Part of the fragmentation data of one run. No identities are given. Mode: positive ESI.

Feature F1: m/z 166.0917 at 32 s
97.0996 5
102.9721 6
107.0818 4
114.0324 7
116.9649 5
120.0812 100
121.0841 12
125.1108 5
125.9877 5
131.0486 3
131.0665 4
133.0509 4
137.0910 3
142.9720 3
143.9982 10
146.0272 8
149.0594 4

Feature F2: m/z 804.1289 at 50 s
181.0861 9
183.0994 100
184.1026 16
186.0447 3
334.9751 6
341.0311 3
413.1421 4
444.8962 4
452.7819 3
463.9519 4
473.9564 3
477.9927 3
513.3907 4
528.7739 3
545.0195 5
548.9617 4
550.9645 3
590.0326 3
602.0159 5
625.1143 4
643.9402 3
644.0143 27
644.1201 3
647.4743 5
658.8918 4
672.2391 3
672.4371 4
679.5999 3
685.8549 3
699.6895 4
703.2744 4
704.5823 3
715.9457 3
719.7595 3
755.1936 4
770.8571 4

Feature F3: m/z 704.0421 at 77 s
84.9096 7
317.0573 6
321.9344 5
384.7332 7
404.0294 9
414.8799 5
430.8337 14
479.8134 7
487.4229 5
495.0614 9
526.8479 5
527.0118 5
527.7327 5
541.8873 7
582.8795 8
622.0359 9
641.4744 5
642.8142 8
644.0072 100
645.0226 19
646.0696 7
665.1838 7
667.9077 5
685.9788 6

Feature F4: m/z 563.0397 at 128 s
164.9161 3
189.1021 2
193.0022 3
271.0284 7
273.0330 3
285.1264 3
293.0137 100
294.0153 19
295.0085 15
311.0233 10
316.9938 2
334.9976 2
337.1558 2
363.0110 5
375.9223 3
378.1247 3
389.9503 3
391.0453 3
420.7173 4
440.1952 4
445.8728 2
452.3994 3
460.9564 2
461.0644 2
470.1567 3
480.9969 2
488.9870 3
492.9872 3
495.0704 2
501.0773 2
517.1714 3
536.9998 2
552.2354 2

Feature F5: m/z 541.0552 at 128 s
101.0615 6
108.0450 7
123.0415 5
125.0706 5
156.0112 79
156.1556 4
157.1867 5
157.9946 5
158.0198 5
182.9411 6
188.0099 5
201.0429 4
227.0836 7
267.1715 5
268.1268 5
268.1629 7
271.0325 100
272.0329 14
273.0269 24
282.1392 6
292.9940 7
302.9047 8
346.8149 4
363.0117 5
365.9435 5
415.9314 5
430.6937 6
442.2441 5
442.7076 7
478.0122 6
484.0413 5
485.1098 4
503.4863 6

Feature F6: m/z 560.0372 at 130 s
108.0435 5
156.0126 7
180.9720 4
215.9792 3
235.9813 4
250.0041 7
253.0439 3
271.0311 23
272.0115 4
276.8918 6
283.1664 5
291.1162 6
292.9134 5
293.0146 100
293.8107 6
293.9801 3
294.0142 9
295.0117 6
300.2479 5
309.0419 6
311.0349 7
325.0865 4
326.9884 5
327.9160 6
334.9963 3
344.9980 12
345.9714 6
348.9858 4
363.0092 6
477.1308 4
479.0402 6
499.3051 11
500.4819 4
509.2668 6
555.9664 3
557.1390 4

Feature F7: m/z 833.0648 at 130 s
209.0951 2
272.0127 3
293.0128 100
293.3653 2
294.0175 14
295.0162 8
299.0721 2
300.1335 2
301.1791 2
310.1905 2
311.0238 2
317.7550 3
322.9623 2
331.1343 3
345.0033 5
425.8013 3
441.9448 3
461.0774 2
497.9721 2
501.9801 3
544.6361 2
559.9818 2
563.0377 12
563.4568 2
564.0081 2
564.0449 4
565.0432 9
579.4942 3
581.0386 2
606.4708 3
610.9705 3
622.0253 3
644.0598 3
676.9486 2
687.7436 2
829.0397 5

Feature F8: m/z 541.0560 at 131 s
108.0418 5
116.0295 3
120.0483 4
156.0105 70
157.0150 6
214.9564 3
221.0784 4
248.9189 4
263.1270 4
267.1202 7
271.0314 100
271.0698 6
272.0357 11
273.0256 7
303.1171 3
305.1319 4
337.0981 3
356.9435 3
372.0631 4
381.0258 2
387.2784 3
409.0058 5
440.9129 3
446.9665 3
451.0844 4
473.6859 4
474.4588 6
475.0622 4
539.1711 3
539.2025 3

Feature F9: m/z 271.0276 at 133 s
92.0489 4
108.0450 21
116.0253 4
156.0112 100
157.0143 10
158.0084 6
271.0313 52

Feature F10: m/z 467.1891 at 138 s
100.9094 2
114.0705 3
127.0370 3
128.9866 3
169.0058 5
174.9401 3
177.0494 3
184.0726 4
197.0087 3
207.1282 3
230.9620 3
250.9580 3
252.9620 3
273.1546 4
288.9356 2
321.0780 4
322.1330 4
338.9666 3
343.0301 2
343.1005 2
353.1047 3
363.0145 4
371.2051 3
379.0927 3
382.8653 3
383.4157 3
385.0122 3
385.0491 2
395.8941 3
401.0934 5
424.2594 3
450.1697 2
452.9236 3
461.9680 4
465.2229 3
467.1882 100

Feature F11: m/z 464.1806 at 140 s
127.0371 63
133.1013 86
159.0763 83
173.0566 69
175.0704 60
181.0388 66
183.0714 80
185.0520 94
188.0655 71
211.0710 60
223.0466 60
227.1074 83
234.0282 63
235.0546 63
236.0843 80
237.0565 60
247.1289 54
248.0595 77
265.0179 91
265.1396 80
266.1450 83
274.0144 54
287.1133 54
298.9677 54
328.9929 66
332.9489 66
373.9627 57
386.1059 100
392.9491 71
394.0661 80
401.9908 86
405.0352 57
444.9815 71
449.1642 63
460.1832 57
464.1864 63

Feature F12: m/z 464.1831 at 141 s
127.0401 59
143.0016 64
145.0493 39
148.1063 61
151.0764 80
159.1172 55
163.0349 61
188.9521 50
196.0318 39
201.0737 50
206.0723 61
219.0749 55
222.9750 84
229.1204 41
239.1051 45
283.1513 41
286.9504 57
288.9586 64
305.1521 39
306.0474 52
318.0971 59
325.0365 61
332.8676 43
339.0006 50
339.0927 41
345.1178 39
356.3946 70
368.0960 36
400.4383 50
407.1874 100
408.1755 48
408.3638 36
411.8642 73
425.1127 57
443.1756 39

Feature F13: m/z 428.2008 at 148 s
86.0981 11
104.1090 23
105.1118 5
122.0670 4
125.0026 10
128.9880 4
145.1016 5
171.0813 6
184.0718 74
185.0735 4
189.1125 5
191.1022 9
195.0608 7
215.1365 7
231.0292 5
245.1363 6
258.1104 6
290.0581 6
296.1650 5
304.0595 7
304.9976 6
310.0644 6
316.1635 4
318.0285 8
328.0567 4
343.9894 5
348.0814 4
349.1330 6
362.4156 4
382.0849 5
394.0850 6
405.0145 4
408.0027 5
410.1887 7
426.2172 10
428.2035 100

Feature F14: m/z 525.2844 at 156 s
127.0330 10
151.0377 14
181.0506 33
188.0322 6
203.1077 7
219.1054 12
220.0989 8
237.0999 6
277.0196 7
279.1147 8
313.0886 6
318.0366 12
319.0354 6
326.0434 8
348.1948 7
364.0435 6
384.4113 6
389.0020 10
394.9568 8
396.1548 8
400.1167 6
404.0974 6
410.1562 6
414.0864 8
437.9416 9
438.0404 6
438.1800 6
446.0688 6
447.1810 8
454.0579 6
469.1519 7
471.4078 8
484.1535 6
502.6837 7
522.2479 8
525.2870 100

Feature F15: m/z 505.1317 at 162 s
154.9989 8
181.0490 5
184.0701 6
200.1196 6
227.1795 5
231.9140 8
239.9322 9
241.0600 7
241.1083 9
248.0838 8
252.0823 8
284.0912 7
312.9528 6
321.1029 6
351.0535 6
356.8924 7
359.0414 7
369.9501 6
382.3583 7
390.7208 10
395.1078 7
423.0217 9
424.1543 6
443.1643 7
444.5408 7
445.8994 10
448.1652 9
456.5334 12
465.1594 7
468.1335 6
495.5443 6
499.0320 7
501.0016 6
502.1256 8
503.1511 7
505.1335 100

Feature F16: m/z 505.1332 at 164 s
162.0693 6
163.0184 6
181.0523 5
205.0745 9
212.1262 7
244.9800 9
254.0770 7
269.9395 6
272.0276 8
273.9935 8
283.0330 8
295.0654 8
307.1549 6
325.0732 9
353.0919 7
366.0061 7
384.3983 9
388.1206 6
411.1127 6
422.1033 5
428.3148 12
460.2117 5
462.3050 5
465.1146 7
469.9921 6
487.0002 5
505.1362 100

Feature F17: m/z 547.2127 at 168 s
107.0871 12
201.0349 8
209.1133 9
222.0764 7
223.1293 10
227.0612 6
229.0678 6
236.1331 9
253.0076 11
254.0567 9
255.1599 7
257.0308 10
267.1542 8
287.9980 5
297.1391 9
298.9038 7
323.0146 7
330.9245 7
336.0726 8
350.1049 6
363.1566 7
365.0966 7
367.1768 9
376.0613 11
391.0978 7
419.2952 8
425.1042 7
461.0975 7
465.7570 7
483.0367 8
494.0031 6
500.0153 7
529.0872 6
529.1583 6
539.8036 11
547.2193 100

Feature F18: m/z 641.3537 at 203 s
141.0682 45
151.0379 100
152.0396 41
155.0836 47
187.0684 38
224.9121 50
294.0874 66
294.3473 43
304.0953 47
313.0858 40
319.1585 40
321.1142 43
355.0854 47
389.1349 57
402.7322 52
416.1404 43
433.9774 43
462.1010 50
465.9817 52
482.9807 38
492.1248 59
497.9554 62
498.0792 43
542.8836 40
547.9827 45
567.4816 43
581.9496 40
594.2315 38
600.6719 55
616.9342 40
622.6196 38
638.4738 43
638.8880 43
639.1360 38
639.2398 55
639.8473 40

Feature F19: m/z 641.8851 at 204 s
133.0880 91
163.0092 62
177.1052 53
191.9848 36
193.0176 57
199.0424 40
205.0469 41
210.1156 100
222.0021 41
237.1383 41
244.9267 38
257.0997 41
293.0275 47
304.9291 43
325.1205 40
337.1074 38
350.9881 38
381.0452 45
386.9656 40
421.7183 55
445.3112 43
452.2279 43
523.0682 38
528.5197 53
532.0745 45
547.2785 36
547.3253 62
550.2056 58
562.6962 81
573.2406 36
578.9823 36
579.6541 40
602.0695 43
607.6665 43
609.2312 38
641.8777 55

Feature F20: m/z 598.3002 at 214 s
113.9592 5
184.0290 6
184.0714 100
185.0444 4
193.0788 6
221.9886 5
248.9654 8
265.0897 4
273.0656 4
283.1732 5
299.1147 5
302.1543 8
302.8656 6
313.2329 5
319.1278 9
342.0905 5
353.0391 6
433.0476 8
433.1645 5
437.0428 6
485.2168 6
494.3570 6
494.5252 8
498.2362 10
500.1129 6
507.1040 5
511.2784 5
526.9785 6
537.9689 6
541.3577 6
549.6728 7
576.5781 8
577.3039 5
578.2606 6
596.4957 6
598.2953 65

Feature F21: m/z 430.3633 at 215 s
123.1155 11
156.1265 7
181.0471 5
183.1491 9
189.0193 7
200.1613 18
201.1623 10
225.0215 5
227.9886 7
234.9373 9
235.9228 6
235.9837 9
245.0768 7
249.0362 8
271.2358 5
281.1674 6
289.1047 6
290.1838 8
294.9481 9
299.1053 8
312.9892 6
327.0964 6
337.0368 5
361.0816 5
371.1047 7
374.0172 10
386.9197 7
386.9757 6
388.9804 8
398.1465 9
402.7063 9
408.9581 5
412.3503 6
425.2081 10
428.2057 7
430.3667 100

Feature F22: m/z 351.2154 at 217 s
147.8989 9
155.0193 6
181.0836 8
199.1841 7
200.9974 7
201.1249 6
216.8515 11
218.9855 10
232.0476 13
237.9357 9
250.1749 6
250.9634 7
256.0403 8
262.9446 8
262.9697 10
265.1483 6
267.1736 7
270.0732 8
287.0348 9
299.0488 6
302.0710 7
305.1740 6
318.2093 6
333.1985 7
349.1667 9
349.1932 6
351.2126 100

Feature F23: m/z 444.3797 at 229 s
133.0863 7
167.0727 12
195.0668 11
202.0469 10
209.0676 9
214.9854 14
218.0600 8
235.0162 8
239.0291 8
240.8770 9
260.9077 8
264.0838 9
292.9842 9
293.8774 7
300.1088 7
303.8450 9
309.0349 9
313.0895 11
314.2534 8
317.1230 13
317.8900 9
331.2226 14
349.1245 10
359.9148 10
361.9774 10
378.9427 7
386.6741 8
387.0476 8
392.9779 9
393.2727 13
413.0549 8
421.0138 8
426.3658 8
432.7281 8
437.7250 8
444.3802 100

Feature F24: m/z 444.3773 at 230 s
93.0772 8
174.9981 6
191.1430 6
196.1684 12
203.0009 7
214.1805 33
226.9721 7
227.0621 8
228.1379 9
228.9842 7
258.1341 7
267.9318 8
291.0686 7
302.9829 11
307.9850 6
317.9469 10
323.7746 10
329.2596 7
341.0112 8
346.0353 8
357.9951 8
360.8855 8
360.9482 7
365.8197 7
374.2261 6
385.1164 7
390.0206 7
400.9931 8
404.6652 8
410.4929 7
416.3356 7
417.9680 6
427.1019 7
441.7671 6
442.2649 10
444.3767 100

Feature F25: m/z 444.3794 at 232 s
124.0135 5
126.1268 5
136.0597 9
159.0827 5
173.0793 9
182.1622 9
183.1041 7
196.1685 15
200.1625 14
207.0275 8
211.0414 5
214.1782 10
222.9833 6
238.9387 6
242.1436 6
245.9710 9
256.9810 6
264.9905 5
265.0435 10
273.9398 6
286.0761 8
345.1789 6
346.3071 8
364.0482 9
365.0688 7
369.2773 6
371.1504 11
372.9921 6
374.9603 7
377.7099 10
383.6775 9
399.0219 6
419.1594 8
427.3707 9
434.4906 6
444.3837 100

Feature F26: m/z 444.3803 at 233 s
114.0945 8
120.9134 5
121.0942 8
183.1586 5
196.1690 12
200.1690 6
205.0242 5
210.1869 6
212.0940 5
214.1780 11
215.1836 5
251.0714 7
253.8792 5
269.9586 10
288.9254 5
311.0361 5
321.0450 6
329.2636 9
332.8703 5
333.9829 6
335.1948 6
353.2968 4
377.1893 6
382.2113 8
385.1109 15
387.9783 7
404.9208 5
404.9645 7
422.2535 4
426.3759 4
442.2128 7
444.3778 100

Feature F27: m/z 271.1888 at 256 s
83.0840 5
86.1050 5
121.1024 5
130.8901 7
151.1521 7
156.0095 7
164.9973 6
175.0291 5
200.1091 9
211.1998 7
224.0149 13
247.0286 6
249.9322 6
271.1851 100

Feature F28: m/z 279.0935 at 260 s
83.0524 6
101.0583 7
124.9890 4
130.0520 4
165.0198 4
173.0497 5
174.8995 4
179.0413 7
201.0443 23
204.9973 6
211.0231 4
219.0603 19
220.9331 5
221.9556 10
225.0538 5
230.1156 7
235.1375 4
237.0238 11
250.8949 7
266.1402 4
267.0945 7
277.2136 5
279.0946 100

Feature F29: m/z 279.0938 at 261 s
137.0061 8
143.0668 6
173.0516 6
179.0213 9
182.0418 4
183.0272 4
201.0436 18
210.8960 7
213.0538 6
219.0564 19
254.9502 6
279.0910 100

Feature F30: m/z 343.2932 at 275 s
183.1592 6
189.0104 5
195.0214 5
196.9483 7
199.0622 5
201.9537 8
224.9552 4
227.0668 6
231.0069 4
235.9222 6
237.0211 6
240.2309 100
245.0305 5
246.1903 4
272.1125 11
274.8743 8
275.1426 6
275.9155 5
289.1783 4
290.9462 4
305.1556 5
313.0775 5
323.1565 5
326.3054 4
343.2885 13

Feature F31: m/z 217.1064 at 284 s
147.9934 5
150.8953 8
167.0204 6
186.9910 6
192.0157 8
205.0393 10
207.0551 8
217.1041 100

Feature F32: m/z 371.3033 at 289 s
82.9451 7
85.0273 9
148.9632 8
149.1352 7
163.0643 9
167.0005 6
172.1003 6
175.0974 12
186.0059 6
199.0627 7
200.1918 9
208.0641 7
212.9986 11
214.9114 10
237.0519 7
243.9483 18
245.9408 9
249.9312 6
279.1698 7
289.9284 8
290.0263 7
296.8712 7
306.9916 7
307.9937 10
309.2063 8
312.2518 8
329.2112 8
330.9996 8
341.0646 8
345.2899 9
351.0092 8
355.2659 8
355.2945 9
359.0148 7
369.0193 19
371.3006 100

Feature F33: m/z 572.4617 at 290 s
184.0730 6
191.0843 8
200.1698 7
245.1457 10
259.0943 6
266.1129 6
275.1556 6
287.1378 7
325.0617 7
328.1918 7
366.0589 9
384.8460 8
414.2142 7
423.4568 6
424.9113 6
425.0563 7
443.1140 8
463.0775 7
474.1758 8
475.7823 8
479.4517 7
506.9261 7
511.3705 8
515.0621 6
521.5726 7
531.0193 6
538.0945 8
539.3012 10
550.9912 8
555.3147 13
560.2492 6
561.7449 8
566.2580 8
569.2973 7
570.7901 10
572.4633 100

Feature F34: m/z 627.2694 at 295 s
184.0781 8
211.9308 6
213.1201 6
223.0533 9
227.1289 7
231.0507 7
240.1604 6
246.0677 8
258.9876 6
267.9562 8
275.2011 7
293.0790 7
308.9932 7
316.9510 8
333.1372 6
337.0718 9
348.9387 8
349.9466 9
351.1943 9
352.0098 7
362.0216 8
398.9325 9
436.9035 8
439.1647 8
480.4853 9
532.0056 7
542.0048 7
575.3220 8
579.0714 7
585.1212 7
610.6853 13
623.0322 11
624.0291 100
625.0322 18
625.0665 11
627.2611 16

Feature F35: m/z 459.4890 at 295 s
133.0599 7
151.0058 6
160.0374 8
172.9392 10
177.1319 8
197.0542 6
210.1462 6
225.0094 7
230.2457 100
231.2459 25
232.0391 13
238.2141 6
247.0861 8
251.8631 10
265.0050 9
290.9969 7
294.9722 9
305.2138 7
330.0731 9
353.9570 6
359.2434 6
362.9498 7
363.9657 8
367.0125 6
370.0095 9
388.1282 10
389.0870 11
391.9837 6
394.8916 7
418.8078 8
434.1984 8
441.4822 11
446.9236 9
448.0618 10
452.5338 7
459.4888 11

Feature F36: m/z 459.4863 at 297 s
97.0223 8
143.0116 8
152.9346 8
167.0416 10
184.0387 8
189.0156 7
195.1339 9
212.9825 11
213.0797 7
225.0281 8
230.2497 100
231.0676 7
231.2498 42
232.2601 7
243.1879 14
282.0766 8
299.2061 9
301.1846 8
302.9254 11
321.0356 10
357.1103 15
363.2264 8
381.0600 8
384.0412 8
389.9872 8
391.1516 8
398.1534 10
399.0086 10
408.0549 8
411.0536 11
411.9466 11
417.0392 10
421.0403 7
427.4860 11
428.0327 8
430.9919 8

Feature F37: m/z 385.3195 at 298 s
101.9975 11
147.0501 11
176.1422 11
182.1984 9
185.9489 6
186.1373 16
190.1194 10
192.8757 6
219.1338 10
273.9624 9
285.1390 7
294.0232 5
297.1009 6
316.1922 8
317.0331 6
317.9537 6
322.1023 9
326.2630 7
327.1345 6
340.1259 8
341.1306 9
342.1585 9
352.0193 7
367.9903 7
368.2879 10
374.1467 11
383.2300 8
385.3149 100

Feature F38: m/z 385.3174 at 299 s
97.1019 8
120.9253 8
136.9230 27
154.9264 7
154.9427 7
158.0926 6
186.1213 24
190.9492 13
243.2025 7
248.9822 8
253.1138 8
261.1783 6
265.1045 9
294.9648 7
300.9951 6
310.9281 8
326.0350 7
326.2703 9
327.0077 7
341.1265 10
343.1324 5
353.2850 6
364.1533 6
364.2801 7
367.0926 6
368.2846 11
383.1718 6
383.2759 9
385.3143 100

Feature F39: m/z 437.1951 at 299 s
95.0884 7
130.9986 4
159.0830 4
189.0131 6
190.9563 3
207.0218 4
220.9641 3
252.9398 5
266.9194 4
278.9183 4
280.1770 4
283.2408 4
284.8544 3
299.0607 3
303.1239 6
321.2032 4
340.9986 5
353.1326 4
360.1470 4
397.1547 3
417.1070 4
423.2265 4
431.7104 4
434.2490 6
435.1914 3
435.2920 8
437.1967 100

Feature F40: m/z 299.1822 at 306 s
79.0570 4
80.9500 5
83.0876 7
97.1020 4
135.0388 4
135.0779 7
137.0973 5
169.1206 6
209.0807 4
236.9626 7
245.0562 7
251.0409 5
253.0420 4
259.1151 6
263.9145 4
266.1318 5
274.1481 9
277.0755 7
279.2295 6
281.2099 15
284.0261 8
293.1157 6
299.1810 100
